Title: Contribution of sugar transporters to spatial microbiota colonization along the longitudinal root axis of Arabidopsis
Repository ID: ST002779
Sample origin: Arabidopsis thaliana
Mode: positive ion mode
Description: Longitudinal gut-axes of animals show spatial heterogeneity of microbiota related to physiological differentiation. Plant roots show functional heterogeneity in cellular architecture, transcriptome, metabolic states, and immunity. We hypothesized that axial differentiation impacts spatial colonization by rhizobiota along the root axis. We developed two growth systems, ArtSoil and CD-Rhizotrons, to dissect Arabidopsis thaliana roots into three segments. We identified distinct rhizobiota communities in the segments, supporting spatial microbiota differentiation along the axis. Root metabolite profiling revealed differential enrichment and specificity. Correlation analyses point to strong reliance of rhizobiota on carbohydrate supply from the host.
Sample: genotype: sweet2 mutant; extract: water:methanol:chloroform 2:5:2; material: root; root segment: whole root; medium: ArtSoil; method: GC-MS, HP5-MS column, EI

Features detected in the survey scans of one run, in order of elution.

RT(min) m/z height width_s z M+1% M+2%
14.01 331.1 2.9e3 2 - - -
14.01 392.2 2.7e3 2 - - -
14.01 155.0 2.3e3 4 - - -
14.01 230.0 2.3e3 2 - - -
14.01 139.0 2.3e3 2 - - -
14.01 173.0 2.3e3 2 - - -
14.01 421.2 2.0e3 2 1 42 -
14.01 113.0 2.0e3 2 - - -
14.01 95.0 2.0e3 2 - - -
14.01 291.0 1.8e3 2 - - -
14.02 156.0 6.0e3 2 - - -
14.02 214.0 2.1e3 2 - - -
14.08 201.1 1.7e3 2 - - -
14.08 132.0 7.7e3 2 - - -
14.08 129.0 6.6e3 2 - - -
14.08 160.1 4.3e3 2 1 21 10
14.08 257.1 2.0e3 2 - - -
14.09 145.0 5.2e3 2 - - -
14.09 119.0 2.6e3 3 - - -
14.10 217.1 1.0e4 3 - - -
14.10 218.1 3.9e3 3 - - -
14.10 179.0 2.5e3 2 - - -
14.10 193.0 1.7e3 3 - - -
14.11 118.1 1.0e4 3 - - -
14.11 178.0 1.9e3 2 - - -
14.11 209.1 8.3e3 2 1 25 -
14.11 224.1 8.1e3 2 1 21 14
14.11 191.0 3.3e3 4 - - -
14.11 194.1 3.0e3 3 - - -
14.11 189.0 2.9e3 4 - - -
14.12 219.1 3.4e3 3 - - -
14.12 305.1 2.8e3 2 - - -
14.12 333.1 7.8e3 2 1 33 17
14.12 231.1 2.2e3 3 - - -
14.12 292.1 8.1e3 2 1 33 19
14.21 174.0 1.9e3 2 - - -
14.21 160.0 2.2e3 2 1 21 -
14.27 146.1 5.8e3 19 - - -
14.27 379.1 2.2e3 2 1 41 23
14.28 217.1 1.4e4 7 - - -
